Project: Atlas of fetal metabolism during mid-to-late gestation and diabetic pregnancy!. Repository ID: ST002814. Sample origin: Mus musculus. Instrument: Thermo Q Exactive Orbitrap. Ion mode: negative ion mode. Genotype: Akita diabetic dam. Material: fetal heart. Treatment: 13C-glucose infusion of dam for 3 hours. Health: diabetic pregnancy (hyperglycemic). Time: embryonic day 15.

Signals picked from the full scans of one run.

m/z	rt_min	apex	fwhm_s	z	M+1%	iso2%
942.1856	10.45	1.2e4	17	-	-	-
253.0857	10.45	1.2e4	149	-	-	-
150.0006	10.45	1.1e4	76	-	-	-
113.0594	10.45	1.1e4	41	-	-	-
264.9499	10.45	1.1e4	20	-	-	-
200.9642	10.50	2.0e5	20	-	-	-
110.9685	10.50	1.4e5	20	-	-	-
182.9358	10.50	9.2e4	44	-	-	-
209.9749	10.50	8.9e4	20	-	-	-
270.9385	10.50	8.0e4	20	-	-	-
88.9777	10.50	7.5e4	17	-	-	-
287.9526	10.50	7.4e4	20	-	-	-
88.9964	10.50	5.2e4	16	-	-	-
88.9953	10.50	5.1e4	17	-	-	-
829.0741	10.50	4.9e4	30	1	28	-
88.9893	10.50	4.6e4	17	-	-	-
300.0753	10.50	4.1e4	20	-	-	-
144.9441	10.50	4.0e4	20	-	-	-
169.9840	10.50	3.8e4	20	-	-	-
682.1101	10.50	3.4e4	17	2	68	-
275.0877	10.50	3.4e4	17	-	-	-
289.9485	10.50	3.3e4	20	-	-	-
220.9388	10.50	3.1e4	13	-	-	-
244.9517	10.50	3.1e4	23	-	-	-
348.9154	10.50	2.5e4	20	-	-	-
745.1032	10.50	2.5e4	13	-	-	-
671.1172	10.50	2.5e4	13	-	-	-
230.9281	10.50	2.3e4	27	-	-	-
720.6070	10.50	1.8e4	17	-	-	-
290.9460	10.50	1.7e4	13	-	-	-
731.5983	10.50	1.6e4	17	-	-	-
96.9834	10.50	1.6e4	342	-	-	-
224.9107	10.50	1.5e4	16	-	-	-
769.0920	10.50	1.5e4	17	-	-	-
129.9989	10.50	1.4e4	354	-	-	-
110.0233	10.50	1.4e4	335	-	-	-
137.0342	10.50	1.2e4	318	-	-	-
171.1209	10.50	1.0e4	72	-	-	-
288.9490	10.56	2.2e5	23	-	-	-
186.9637	10.56	1.9e5	27	-	-	-
261.0722	10.56	1.4e5	17	-	-	-
228.9202	10.56	6.4e4	33	-	-	-
366.9258	10.56	5.8e4	27	-	-	-
150.9610	10.56	4.2e4	27	-	-	-
246.0611	10.56	3.8e4	13	-	-	-
88.9898	10.56	3.2e4	20	-	-	-
88.9643	10.56	2.6e4	17	-	-	-
554.1211	10.56	2.2e4	13	-	-	-
184.9370	10.56	2.1e4	87	-	-	-
184.0601	10.56	1.8e4	198	-	-	-
204.9978	10.56	1.8e4	27	-	-	-
245.0059	10.56	1.6e4	13	-	-	-
119.0336	10.56	1.5e4	342	-	-	-
365.9294	10.56	1.4e4	16	-	-	-
137.0231	10.56	1.3e4	307	-	-	-
171.0189	10.56	1.1e4	321	-	-	-
99.0064	10.56	1.0e4	37	-	-	-
208.9364	10.62	1.2e5	17	-	-	-
247.0564	10.62	9.9e4	20	-	-	-
182.9797	10.62	3.0e4	42	-	-	-
96.9552	10.62	2.0e4	13	-	-	-
229.0458	10.62	2.0e4	17	-	-	-
184.9685	10.62	1.6e4	34	-	-	-
180.9800	10.62	1.6e4	30	-	-	-
98.9545	10.67	1.6e5	17	-	-	-
308.0472	10.67	1.1e5	24	-	-	-
196.9221	10.67	1.1e5	10	-	-	-
264.9419	10.67	9.5e4	13	-	-	-
252.9142	10.67	6.8e4	13	-	-	-
254.9032	10.67	5.4e4	17	-	-	-
232.8828	10.67	5.4e4	20	-	-	-
272.9137	10.67	4.7e4	17	-	-	-
348.9016	10.67	4.4e4	14	-	-	-
282.9525	10.67	4.1e4	13	-	-	-
314.8952	10.67	3.7e4	27	-	-	-
218.9042	10.67	3.5e4	13	-	-	-
136.9512	10.67	2.6e4	17	-	-	-
136.9386	10.67	2.5e4	20	-	-	-
96.9621	10.67	2.4e4	14	-	-	-
249.1442	10.67	2.3e4	13	-	-	-
97.9580	10.67	2.3e4	14	-	-	-
128.0703	10.67	1.6e4	51	-	-	-
270.9248	10.73	1.7e5	17	-	-	-
216.9178	10.73	1.4e5	24	-	-	-
275.0169	10.73	1.0e5	27	-	-	-
158.9332	10.73	8.2e4	24	-	-	-
251.9610	10.73	5.8e4	31	2	19	-
152.9162	10.73	5.8e4	20	-	-	-
336.8674	10.73	3.8e4	17	-	-	-
192.9089	10.73	3.5e4	24	-	-	-
134.9146	10.73	2.9e4	24	-	-	-
254.8653	10.73	2.6e4	17	-	-	-
395.0868	10.73	2.6e4	20	-	-	-
330.0289	10.73	2.0e4	17	-	-	-
174.9074	10.73	1.9e4	20	-	-	-
176.9316	10.73	1.8e4	14	-	-	-
180.9416	10.73	1.5e4	17	-	-	-
260.8725	10.73	1.4e4	14	-	-	-
294.8954	10.73	1.0e4	17	-	-	-
442.0159	10.78	1.3e5	24	1	13	-
504.9284	10.78	8.5e4	27	1	31	19
130.0213	10.78	6.5e4	21	-	-	-
288.9865	10.78	5.0e4	20	-	-	-
238.9002	10.78	4.7e4	24	-	-	-
402.9937	10.78	4.2e4	27	-	-	-
254.9904	10.78	3.5e4	17	-	-	-
306.0461	10.78	3.5e4	20	-	-	-
224.9057	10.78	2.8e4	20	-	-	-
520.9054	10.78	2.4e4	24	-	-	-
602.9169	10.78	2.3e4	24	-	-	-
336.8771	10.78	2.2e4	20	-	-	-
260.8824	10.78	2.0e4	20	-	-	-
625.1845	10.78	2.0e4	14	-	-	-
429.2342	10.78	1.3e4	20	-	-	-
463.9977	10.78	1.3e4	14	-	-	-
773.1957	10.84	6.9e4	34	1	36	14
504.9429	10.84	6.0e4	31	-	-	-
372.9697	10.84	5.7e4	21	-	-	-
310.9677	10.84	4.0e4	17	-	-	-
254.8747	10.84	2.5e4	73	-	-	-
290.9669	10.84	2.5e4	17	-	-	-
526.9256	10.84	2.1e4	24	-	-	-
371.9739	10.84	1.9e4	14	-	-	-
367.2341	10.84	1.7e4	20	-	-	-
155.0084	10.84	1.4e4	17	-	-	-
96.9716	10.84	1.0e4	56	-	-	-
294.9927	10.90	1.0e5	24	1	17	16
417.2345	10.90	9.3e4	24	1	19	-
112.0107	10.90	7.3e4	24	-	-	-
209.0084	10.90	3.4e4	21	-	-	-
293.9967	10.90	2.7e4	21	-	-	-
113.0140	10.90	2.5e4	24	-	-	-
189.0396	10.90	2.3e4	21	-	-	-
326.9428	10.90	1.1e4	24	-	-	-
157.0605	10.90	1.1e4	294	-	-	-
116.9057	10.90	1.0e4	280	-	-	-
348.9244	10.90	9.9e3	17	-	-	-
366.0255	10.96	1.7e5	17	1	16	-
213.0007	10.96	1.2e5	28	1	19	-
190.9891	10.96	9.7e4	21	1	19	-
604.0682	10.96	7.4e4	17	1	27	-
182.9549	10.96	7.2e4	135	-	-	-
310.9780	10.96	5.9e4	25	-	-	-
234.9829	10.96	5.4e4	32	1	22	-
230.9989	10.96	5.2e4	25	-	-	-
191.0496	10.96	5.1e4	32	-	-	-
212.9884	10.96	3.9e4	25	-	-	-
246.9765	10.96	3.6e4	25	-	-	-
191.0072	10.96	3.3e4	24	-	-	-
191.0549	10.96	3.1e4	21	-	-	-
388.0075	10.96	2.9e4	17	-	-	-
332.9597	10.96	2.8e4	21	-	-	-
355.2343	10.96	2.7e4	24	-	-	-
252.9810	10.96	2.4e4	28	-	-	-
184.9515	10.96	2.4e4	70	-	-	-
268.9589	10.96	2.1e4	28	-	-	-
354.0604	10.96	2.1e4	14	-	-	-
189.1237	10.96	2.0e4	17	-	-	-
372.0456	10.96	2.0e4	17	-	-	-
262.0562	10.96	2.0e4	14	-	-	-
228.9746	10.96	1.6e4	21	-	-	-
332.9483	10.96	1.5e4	21	-	-	-
424.0886	10.96	1.4e4	24	-	-	-
274.9757	10.96	1.4e4	28	-	-	-
169.0107	10.96	1.1e4	17	-	-	-
175.0237	11.02	1.1e5	18	-	-	-
191.0259	11.02	4.2e4	31	-	-	-
136.0139	11.02	3.6e4	25	-	-	-
183.0303	11.02	2.9e4	114	-	-	-
191.0897	11.02	2.5e4	25	-	-	-
111.0186	11.02	2.2e4	171	-	-	-
170.0810	11.02	1.5e4	364	-	-	-
336.0566	11.02	1.5e4	35	-	-	-
406.0332	11.02	1.2e4	46	-	-	-
377.1411	11.02	1.2e4	253	-	-	-
345.0079	11.07	3.9e4	32	-	-	-
341.9979	11.07	3.2e4	32	-	-	-
190.9832	11.07	2.6e4	35	-	-	-
251.0404	11.07	2.3e4	21	-	-	-
154.9641	11.07	1.4e4	14	-	-	-
161.9262	11.07	9.9e3	56	-	-	-
309.0602	11.07	9.9e3	39	-	-	-
481.9759	11.13	1.3e5	28	1	12	-
131.0812	11.13	8.5e4	25	-	-	-
360.9699	11.13	6.5e4	49	1	15	-
183.0033	11.13	6.1e4	18	-	-	-
139.0135	11.13	5.4e4	21	-	-	-
252.9236	11.13	3.5e4	70	-	-	-
238.9096	11.13	3.5e4	70	-	-	-
260.8917	11.13	3.1e4	67	-	-	-
503.9594	11.13	2.4e4	25	-	-	-
168.9899	11.13	2.1e4	50	-	-	-
214.9386	11.13	1.8e4	77	-	-	-
134.9241	11.13	1.8e4	84	-	-	-
527.9703	11.13	1.7e4	111	-	-	-
458.9473	11.13	1.7e4	42	-	-	-
276.8945	11.13	1.5e4	81	-	-	-
428.0153	11.13	1.4e4	91	-	-	-
503.9442	11.13	1.2e4	18	-	-	-
480.9285	11.13	1.1e4	18	-	-	-
